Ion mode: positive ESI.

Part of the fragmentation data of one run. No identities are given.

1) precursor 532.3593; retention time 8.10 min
532.3585 100
529.3946 4
521.3702 4
421.2413 2
337.2814 2
309.2776 2
221.1361 3
188.1004 4
177.1088 4
168.1028 2
166.0914 3
102.0634 3
89.0600 6
85.1023 2

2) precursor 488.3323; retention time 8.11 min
488.3309 100
486.3881 2
485.3664 4
481.2810 2
468.4165 2
234.1164 2
233.1138 4
232.1219 3
231.1385 2
195.1737 2
183.2054 2
179.1188 2
129.0669 2
80.0551 2

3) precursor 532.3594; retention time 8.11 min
532.3558 100
530.4168 4
530.3396 3
529.4020 8
529.3415 3
507.6592 3
395.2313 5
286.2825 4
254.1414 4
199.1195 3
188.0956 3
178.1228 2
157.1029 3
133.0873 3

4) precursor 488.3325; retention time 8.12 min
488.3338 100
486.3427 3
485.4153 2
485.3334 2
477.3494 3
468.3969 4
276.2610 2
233.1162 8
211.1357 4
210.1169 3
166.0844 2
155.0966 5
117.1092 3
80.0540 3

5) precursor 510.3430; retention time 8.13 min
510.3452 100
507.3302 2
495.3808 3
481.8243 3
467.3590 5
254.1490 3
232.1277 4
211.1484 3
188.1072 3
177.1086 4
127.0810 2
124.0795 2
89.0593 3
81.0700 2

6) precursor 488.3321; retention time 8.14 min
488.3340 100
486.4006 3
486.3332 3
485.3742 7
409.3714 3
329.1869 3
267.1802 3
251.1201 3
236.1296 3
233.1136 18
210.1157 4
166.0931 3
155.0999 3
133.0838 2

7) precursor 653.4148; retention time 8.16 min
653.4170 100
651.4503 24
650.9449 9
650.9169 11
650.4590 9
650.4236 13
601.4565 6
511.3861 5
373.2555 6
323.0824 7
312.2957 7
311.2973 16
285.1974 6
199.1346 12

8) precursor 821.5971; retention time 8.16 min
821.5984 100
820.0328 3
819.5309 6
818.5336 2
818.4681 1
818.2416 2
818.0157 2
817.5605 4
817.5151 4
311.2953 2
309.2720 1
215.1270 1
199.1317 2
184.0749 2

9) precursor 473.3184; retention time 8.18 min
473.3203 60
471.4059 6
418.2554 21
417.2558 49
362.1948 26
361.1923 100
306.1361 8
305.1299 49
250.0725 14
249.0631 32
213.1516 7
173.0340 11
159.0703 5
91.0529 5

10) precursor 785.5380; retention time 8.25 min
785.5377 100
783.9888 4
783.8869 3
783.5925 5
783.5308 11
783.0023 5
782.4866 11
781.9989 5
781.5894 4
781.4947 3
309.2740 4
199.1297 3
171.0997 2
117.0902 3

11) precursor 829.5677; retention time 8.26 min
829.5627 100
828.0402 7
827.9888 4
827.6005 7
827.5815 7
827.5153 9
827.0084 13
826.5188 10
826.0236 5
825.5596 8
745.4764 4
311.2926 4
215.1360 3
199.1349 4

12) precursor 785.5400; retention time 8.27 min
785.5381 100
783.9758 3
783.8849 4
783.5919 5
783.5161 10
782.9920 8
782.5660 7
782.4838 10
782.0092 7
781.5372 6
704.4558 4
371.2346 4
311.2855 4
215.1286 7

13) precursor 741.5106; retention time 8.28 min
741.5142 100
740.0020 4
739.4818 9
738.9843 4
738.4527 3
738.0333 3
737.9628 3
737.4997 3
719.5157 3
387.2266 3
311.2936 3
309.2796 7
256.0974 3
101.0600 3

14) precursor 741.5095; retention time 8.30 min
741.5101 100
739.9711 6
739.5316 15
739.4564 13
739.3671 4
738.9764 6
738.4670 16
737.5338 4
461.3082 7
367.1066 5
311.2913 5
283.2585 4
216.1267 4
109.1008 5

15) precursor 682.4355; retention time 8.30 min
682.4401 83
680.5457 26
680.4615 70
680.3692 17
679.9523 17
679.8949 15
679.4761 100
679.0840 14
678.9427 36
311.2918 32
309.2834 29
177.1073 14
175.1316 16
171.1369 17

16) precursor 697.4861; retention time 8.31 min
697.4862 100
695.4607 13
694.9402 9
694.4398 8
693.4799 4
417.2712 6
367.1038 4
323.0924 5
311.2922 8
309.2727 6
283.2661 4
199.1289 4
171.1358 4
105.0683 4

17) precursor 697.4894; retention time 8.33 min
697.4861 100
695.4988 9
695.4482 18
694.9521 13
694.4453 13
693.9335 7
373.2599 5
311.2904 6
309.2748 8
288.2112 4
283.2633 5
243.8141 4
171.0550 4
133.0837 4

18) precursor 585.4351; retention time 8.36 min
585.4331 100
583.8812 5
583.4219 21
582.9126 10
582.4313 6
582.3723 7
558.0136 11
413.7841 5
327.3222 4
312.3042 5
215.1407 4
167.1040 10
107.0876 4
82.0748 4

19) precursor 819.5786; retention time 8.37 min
819.5801 100
817.8889 5
817.6373 5
817.5704 19
817.0712 3
817.0230 5
816.5837 6
816.5278 5
816.0521 8
815.6328 3
815.5480 12
520.3736 3
311.2942 3
309.2761 4

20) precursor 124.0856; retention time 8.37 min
124.0863 100
84.0552 5
83.0602 10

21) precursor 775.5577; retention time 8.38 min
775.5533 100
773.9790 4
773.5364 12
773.0300 5
772.9815 6
772.5344 5
772.4728 6
772.0137 5
771.5632 3
771.5057 8
339.3258 3
244.1682 3
214.1336 5
193.1216 2

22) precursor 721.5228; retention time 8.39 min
721.5225 100
719.9597 6
719.4874 24
719.4124 26
718.9576 6
718.5391 6
718.4804 9
717.9630 4
377.0023 4
321.2456 3
311.2934 4
309.2724 6
303.1290 4
133.0810 4

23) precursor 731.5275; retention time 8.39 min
731.5281 100
729.9603 4
729.5146 17
728.9985 2
728.5693 3
728.4965 4
727.9721 2
727.9358 2
727.4525 2
568.4778 2
311.2896 2
309.2765 4
283.2414 2
101.0618 2

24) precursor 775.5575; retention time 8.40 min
775.5536 100
773.9974 9
773.5450 14
773.4880 10
773.0022 4
772.5109 8
772.0138 9
771.8191 3
771.5276 10
311.2875 4
264.1878 3
215.1418 4
175.1313 4
117.0918 3

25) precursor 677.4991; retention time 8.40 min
677.4967 100
675.4513 12
675.3816 20
674.9733 4
674.4866 4
674.4336 10
673.9645 4
661.4706 3
628.3514 3
457.7399 3
358.2879 4
343.1926 4
239.1602 4
133.0883 3

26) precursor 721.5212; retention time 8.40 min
721.5208 100
719.4868 15
719.4054 22
718.9691 6
718.5476 9
718.4521 4
717.9695 6
703.4501 4
660.4203 4
437.2185 4
339.3215 4
311.2944 5
309.2724 4
155.0678 5

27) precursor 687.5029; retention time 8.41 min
687.5020 100
685.4890 26
685.4357 5
684.9708 4
684.5042 3
457.2950 2
445.1175 2
429.0891 3
391.2065 2
371.0943 3
356.0740 2
355.0681 2
299.0569 3
293.2160 2

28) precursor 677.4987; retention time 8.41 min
677.4984 100
675.9673 4
675.5255 3
675.4742 9
675.4144 7
675.3685 7
674.5208 5
674.4678 9
674.4291 6
673.9279 4
329.2383 3
309.2727 4
231.0667 4
227.1260 3

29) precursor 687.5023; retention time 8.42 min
687.5012 100
685.9355 2
685.4831 14
684.9578 2
684.4881 3
684.4360 4
446.1289 2
410.7701 2
375.1867 2
371.1114 4
355.0690 2
283.2599 2
153.1333 1
90.0642 1

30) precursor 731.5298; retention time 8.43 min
731.5287 100
729.9493 4
729.5162 12
729.3870 2
728.9511 3
728.5166 6
727.5184 2
329.2270 2
311.2936 2
310.2805 3
309.2805 3
215.1325 2
163.1087 2
133.0838 2

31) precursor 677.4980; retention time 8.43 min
677.4990 100
675.7258 3
675.4703 13
675.3831 12
674.9221 4
674.5204 4
659.4663 3
339.3258 3
323.2608 3
310.2866 3
309.2739 2
303.1760 2
249.1468 3
133.0879 2

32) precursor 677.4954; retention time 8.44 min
677.4960 100
675.9106 3
675.4703 16
675.3801 8
674.4715 6
674.4333 5
591.3860 3
473.5773 2
339.3258 4
311.2925 6
288.1631 3
188.0636 4
166.1294 3
127.0367 3

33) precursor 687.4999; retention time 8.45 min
687.5024 100
685.9356 2
685.4847 15
684.9696 2
684.4307 3
683.5483 2
683.4443 2
311.2612 2
309.2775 5
291.2215 2
283.2599 2
227.1330 2
133.0823 2
99.0785 2

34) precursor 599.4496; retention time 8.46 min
599.4490 100
597.4372 4
597.3950 5
596.4031 3
461.9102 1
412.3614 2
409.3462 1
389.2471 1
267.1559 2
245.2377 2
201.1254 3
187.1322 2
121.1043 1
117.0698 1

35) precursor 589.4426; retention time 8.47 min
589.4428 100
587.4716 4
587.4133 10
586.4930 2
586.4403 7
586.0450 6
569.4592 3
411.3568 5
405.3953 2
281.2829 2
245.1073 2
199.1569 2
115.1111 4
81.0700 2

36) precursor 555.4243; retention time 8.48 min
555.4250 100
553.4448 2
553.3461 2
552.8718 2
552.4711 1
552.3505 1
526.4039 1
383.3347 1
369.3422 2
319.1896 1
283.2669 1
251.1698 1
233.7988 1
113.1349 1

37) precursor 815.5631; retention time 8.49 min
815.5601 100
814.0398 7
813.5755 18
813.0800 6
813.0104 7
812.5955 12
812.5246 18
811.5999 5
811.5248 19
798.9808 4
505.3444 5
310.2840 4
309.2794 7
117.0918 6

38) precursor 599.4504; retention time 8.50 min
599.4499 100
597.4716 3
597.4343 2
597.4070 2
597.3351 1
596.5200 2
596.4011 2
579.5150 2
404.8259 1
309.2812 2
237.1514 1
229.0208 2
183.1306 1
183.1160 1

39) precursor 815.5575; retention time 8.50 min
815.5591 100
814.0364 9
813.5724 29
813.5085 11
813.0292 12
812.5988 8
812.5233 9
812.4798 9
812.0654 6
811.5717 7
811.5022 7
796.5565 5
734.4457 6
199.1337 5

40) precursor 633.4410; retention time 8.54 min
631.9083 27
631.5266 36
631.4420 65
630.9219 26
630.4316 74
629.4846 25
619.1657 25
519.2973 22
463.3535 24
446.2602 23
445.3484 26
341.2434 26
233.1398 28
211.0931 100

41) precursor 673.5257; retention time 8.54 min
673.5236 100
671.5729 5
671.5149 11
671.4662 9
670.9429 4
670.4653 13
669.5097 5
589.3906 4
438.2041 4
417.2191 6
344.3210 5
311.2905 5
263.1233 4
207.2250 5

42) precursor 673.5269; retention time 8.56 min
673.5238 100
671.5045 28
671.4044 5
670.4880 10
670.4349 8
424.3638 5
423.3656 5
361.2251 4
329.2328 4
320.2324 4
245.1514 5
239.2355 6
135.0847 4
121.0294 4

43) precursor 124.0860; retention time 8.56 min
124.0871 100
83.0605 4

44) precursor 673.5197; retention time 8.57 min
673.5212 100
671.5008 19
671.3431 3
670.9354 4
670.4892 4
670.4395 7
662.8877 3
652.5871 3
452.3120 3
420.2503 3
417.2236 4
311.3015 4
309.2823 4
263.1594 4

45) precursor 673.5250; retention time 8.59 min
673.5222 100
671.5047 27
671.4373 11
670.9553 4
670.4864 4
669.9771 4
669.4844 3
521.4044 3
425.3867 3
411.3681 3
386.3109 3
142.0889 4
124.1326 3
99.0565 3

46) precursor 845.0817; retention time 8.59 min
845.0847 100
843.5654 33
843.4914 9
843.0990 12
843.0317 15
842.6017 12
842.5527 12
841.6035 30
841.5427 16
588.3890 7
519.2089 7
309.2766 9
195.1485 8
115.0618 7

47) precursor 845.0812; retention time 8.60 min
845.0867 100
843.5726 38
843.1054 9
843.0320 9
842.6523 8
842.5628 16
842.0909 17
842.0439 8
841.6367 8
841.5696 22
323.2565 9
311.2929 9
309.2731 11
283.2632 8

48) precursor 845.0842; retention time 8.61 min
845.0841 100
843.5620 38
843.4869 6
843.1406 8
842.5874 10
842.2441 6
842.0933 6
841.5957 15
841.0469 9
311.2939 6
309.2708 8
283.2605 7
215.1587 6
199.1339 6

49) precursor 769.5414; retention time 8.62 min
769.5463 100
767.9990 23
767.5500 22
767.4989 30
767.0194 12
766.4914 9
765.9971 8
765.5010 11
679.4578 10
321.2426 8
311.2945 8
310.2923 9
117.0903 10
87.0462 8

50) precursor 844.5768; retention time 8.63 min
844.5820 100
842.5848 14
842.5481 9
842.0306 13
841.6539 6
841.5427 22
841.0532 8
840.6277 9
840.5490 7
795.5004 6
759.4797 6
758.5076 6
321.2407 6
302.2050 6

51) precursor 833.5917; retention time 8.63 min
833.5824 100
832.0056 36
831.5616 86
830.5435 39
829.5470 89
447.2886 25
318.2229 25
273.1842 48
244.1649 64
233.1748 39
215.1438 42
175.1275 32
117.0911 45
115.0766 27

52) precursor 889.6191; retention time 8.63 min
889.6268 100
887.6518 12
887.5682 17
886.6566 6
886.6205 7
886.0846 8
885.6272 14
807.9982 6
807.0150 8
803.0236 6
802.5244 6
309.2851 12
307.2580 6
117.0725 6

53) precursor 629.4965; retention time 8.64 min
629.4962 100
627.4753 23
627.3766 4
626.4622 3
412.2048 3
411.3725 3
345.2222 3
330.1968 2
323.2570 3
214.1471 2
187.0333 2
173.1532 3
138.0668 2
133.0911 2

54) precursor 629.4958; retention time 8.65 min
629.4975 100
627.4809 32
626.9087 4
626.4683 3
626.4181 3
626.0746 3
609.4552 2
593.4641 2
411.3680 2
393.8015 2
361.1382 2
321.2602 2
89.0594 2
81.0713 2

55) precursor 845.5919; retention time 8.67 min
845.5883 100
844.0690 23
843.9872 5
843.5809 24
843.1121 6
843.0341 5
842.6016 11
842.5428 7
842.1142 5
842.0338 4
841.6345 4
841.5764 5
309.2740 7
211.1332 3

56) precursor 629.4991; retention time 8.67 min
629.4967 100
627.4811 33
627.4042 10
626.4350 7
625.9257 3
367.3723 3
361.2022 3
333.1904 3
322.2817 2
317.7142 3
275.1936 3
227.0816 3
146.0935 2
115.1131 2

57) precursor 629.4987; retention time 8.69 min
629.4960 100
627.9056 3
627.4801 45
627.3914 6
627.3456 4
626.4669 4
619.1532 3
569.1097 3
473.2648 3
347.2181 3
322.2023 3
180.1036 3
101.0722 3
81.0308 3

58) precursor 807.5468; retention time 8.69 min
807.5374 100
805.5870 30
805.5273 21
805.0349 12
804.0474 20
803.5690 20
803.5269 29
505.3299 19
368.3766 12
315.1877 16
310.2825 18
309.2834 15
267.1761 13
117.0915 29

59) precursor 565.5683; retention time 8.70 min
565.5695 100
563.4283 14
563.3520 13
562.4002 8
327.3345 18
311.3110 27
310.3101 52
309.3242 20
299.2993 7
283.2879 11
282.2778 56
281.2959 19
186.1250 11
117.0909 8

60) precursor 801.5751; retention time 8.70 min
801.5688 100
800.0384 7
799.6119 6
799.5483 21
798.6234 5
798.5471 16
798.0116 9
797.5716 9
490.3218 4
332.2308 4
321.2387 4
309.2714 8
233.1716 5
133.0714 6

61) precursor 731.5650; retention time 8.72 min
731.5669 100
729.9524 4
729.5385 34
729.4841 9
728.5395 10
728.4582 5
728.1738 5
715.0051 4
351.2857 4
325.2710 5
283.2615 4
227.1670 4
187.1250 5
146.1222 4

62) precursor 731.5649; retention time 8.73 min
731.5621 100
729.5336 25
729.4633 8
729.0068 5
728.6387 4
728.5410 10
728.4240 6
683.4290 5
595.4410 4
438.3162 4
363.8892 4
309.2842 4
283.2689 4
219.1162 3

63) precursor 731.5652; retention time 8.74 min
731.5618 100
729.9843 3
729.5453 36
729.4677 7
728.5374 7
728.4987 5
727.5274 3
395.2150 2
311.3025 3
309.2802 6
255.0649 3
227.2037 2
147.1158 3
89.0584 3

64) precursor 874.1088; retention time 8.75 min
874.1015 100
872.5955 22
872.1113 7
871.9994 6
871.6235 30
871.5848 35
871.2564 6
871.0843 14
870.5687 29
870.0627 15
788.4963 11
309.2790 6
283.1900 6
133.0862 8

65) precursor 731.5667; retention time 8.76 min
731.5627 100
729.5477 24
729.4824 5
729.0073 2
728.5262 7
728.4608 4
727.5601 4
663.9182 2
649.9481 2
591.7015 2
562.3878 2
309.2885 2
307.2571 3
283.1733 3

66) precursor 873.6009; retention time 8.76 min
873.6011 100
872.0980 10
871.6146 62
870.5757 32
870.0664 44
869.5724 29
869.5220 12
707.5694 9
366.0735 9
307.2887 9
307.2538 13
283.2573 9
281.2459 11
185.1556 8

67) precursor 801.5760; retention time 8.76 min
801.5728 100
800.0095 10
799.5883 17
799.5168 16
799.1619 7
798.6363 8
798.5057 8
797.6087 7
797.5631 17
349.2606 7
310.2888 6
283.2693 7
149.1169 6
117.0887 6

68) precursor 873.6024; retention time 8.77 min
873.6028 100
872.0257 6
871.6007 26
871.0964 8
870.5832 4
870.0779 8
869.8900 3
869.5789 14
817.8890 6
792.0399 3
548.4436 3
449.3032 4
233.1706 4
89.0606 4

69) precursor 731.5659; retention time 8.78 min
731.5602 100
729.5443 26
728.5447 9
728.0157 4
678.8002 4
663.4266 4
493.3776 5
474.8194 4
455.2376 4
309.2733 4
283.2642 6
277.2157 4
257.1383 4
195.1113 4

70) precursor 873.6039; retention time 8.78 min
873.6011 100
872.0820 7
871.6138 42
871.1324 7
871.0749 7
870.5815 14
870.0556 18
869.5706 18
839.6018 4
773.0467 4
311.2987 4
309.2782 7
307.2709 4
199.1411 4

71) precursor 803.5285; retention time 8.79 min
803.5302 41
802.0122 17
801.5706 100
800.5780 19
800.3114 14
800.0211 17
799.5818 15
799.5350 22
796.5458 12
323.2587 13
309.2718 14
244.1667 15
117.0932 11
99.0804 12

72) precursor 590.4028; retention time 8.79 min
590.3960 100
588.5513 18
588.2820 10
587.5530 78
587.4796 10
533.4976 8
413.1823 8
412.3755 9
407.8991 8
310.2655 8
309.3324 8
307.1916 9
190.9024 10
89.0622 8

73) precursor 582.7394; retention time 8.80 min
558.0029 16
554.3696 10
518.5400 11
515.8561 13
412.3658 22
411.3633 100
397.3531 12
311.2890 18
301.1935 20
206.9975 16
195.1707 10
186.1214 11
163.1097 11
117.0903 24

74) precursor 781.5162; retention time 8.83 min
781.5174 100
779.5444 30
779.5132 29
779.0231 15
778.5461 14
778.4937 17
778.0090 15
777.5562 17
777.5023 16
362.7533 9
355.0728 10
309.2761 26
307.2661 10
283.2682 19

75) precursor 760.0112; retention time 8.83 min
760.0024 29
758.0246 8
757.5396 100
757.0147 11
756.5666 13
756.4836 11
723.1038 7
657.4984 8
310.2867 9
309.2806 16
307.2633 10
283.2599 19
257.1601 7
117.0902 12

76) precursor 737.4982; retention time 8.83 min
737.4892 100
735.9821 65
735.5462 29
735.4796 35
734.4972 26
733.9998 23
503.1193 15
359.0246 24
310.2879 18
309.2797 33
299.0707 23
262.2547 23
215.1369 14
149.0436 27

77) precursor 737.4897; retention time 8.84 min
737.4899 100
735.4708 50
734.9955 22
734.5118 11
733.9954 10
733.4661 12
724.5739 13
344.9811 10
309.2794 33
308.2701 10
307.2629 21
299.0617 23
283.2731 10
262.2511 18

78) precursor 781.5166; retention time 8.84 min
781.5158 100
780.0137 12
779.5555 35
779.1583 14
779.0143 18
778.5511 17
778.5219 14
777.9857 13
356.0732 11
309.2738 18
307.2664 29
265.2484 12
199.1344 13
175.1353 11

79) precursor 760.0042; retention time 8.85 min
760.0012 100
758.4756 36
757.9891 17
757.5576 82
757.5090 47
757.0236 18
756.5974 29
756.5073 16
680.4828 19
632.4643 19
534.3143 16
501.2854 17
309.2745 39
307.2661 31

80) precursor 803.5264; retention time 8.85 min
803.5316 100
801.5909 23
801.5184 12
801.0281 6
800.9551 6
800.6141 8
800.5669 9
800.5181 6
799.5468 9
595.2899 6
309.2805 19
217.1088 6
175.1302 10
115.0732 8

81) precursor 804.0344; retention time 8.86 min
804.0282 100
802.1800 13
802.0155 12
801.5707 39
801.5469 36
801.0374 15
800.5726 22
800.5496 20
750.5353 15
724.9796 11
309.2770 32
158.1330 11
137.1052 12
115.0757 16

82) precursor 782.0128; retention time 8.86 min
782.0182 100
779.9709 18
779.5920 45
779.5233 75
778.5912 30
778.5464 31
778.4933 16
728.4821 19
698.0085 16
357.0722 16
309.2802 72
307.2635 27
283.2616 21
233.1692 19

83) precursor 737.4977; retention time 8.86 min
735.9792 35
735.5357 50
735.4902 100
734.9792 45
734.0211 33
685.7589 55
503.1013 40
309.2776 96
308.2655 38
307.2605 33
299.0569 40
263.2461 36
262.2544 61
109.0997 33

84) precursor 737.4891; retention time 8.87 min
737.4935 100
735.9540 14
735.5243 33
735.4752 33
734.5145 20
702.9760 14
429.0928 16
418.2897 15
411.3626 26
367.1217 17
311.2950 21
309.2726 20
283.2661 12
167.0578 13

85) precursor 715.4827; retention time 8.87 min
715.4808 100
713.9640 19
713.5172 82
713.4643 28
713.4396 22
712.5360 14
712.4926 14
687.0411 13
679.4517 12
393.2401 10
327.1944 10
311.2947 10
284.2691 18
283.2666 33

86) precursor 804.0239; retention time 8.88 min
804.0308 100
802.0291 21
801.5244 34
801.0176 13
800.5844 13
800.2560 12
722.4839 20
700.9863 12
517.2878 13
438.2840 15
310.2852 12
309.2750 46
307.2453 17
133.0863 19

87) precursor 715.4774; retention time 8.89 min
715.4861 100
713.9685 35
713.5220 51
711.5323 19
711.4666 17
685.4520 10
674.2045 14
547.3660 12
309.2735 32
307.2629 30
305.8725 10
260.9936 9
245.2233 14
159.0823 9

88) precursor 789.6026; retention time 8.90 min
789.6050 100
787.5908 28
787.5123 19
787.0774 6
786.6208 8
786.5330 14
785.5829 7
785.5353 10
705.4921 6
702.9737 7
310.2828 7
283.2601 6
215.1416 6
117.0925 7

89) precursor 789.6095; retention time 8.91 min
789.6053 100
787.9966 6
787.5952 36
787.5338 22
787.0315 8
786.5695 4
786.4675 6
786.0090 7
785.5316 10
623.4619 5
309.2737 12
307.2557 5
175.1389 4
117.0860 4

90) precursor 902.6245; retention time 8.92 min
902.6224 100
901.1100 15
900.6258 26
900.5361 17
899.6712 31
899.5608 18
899.0865 15
898.5793 32
729.4996 17
728.0045 17
312.3136 17
310.2768 14
309.2791 14
180.0760 19

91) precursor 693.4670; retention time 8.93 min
693.4631 100
691.9604 21
691.7705 8
691.5043 42
690.5140 14
605.4180 7
389.7950 7
367.3483 6
358.8127 6
309.2805 19
307.2703 9
149.0889 8
117.0929 9
113.1364 6
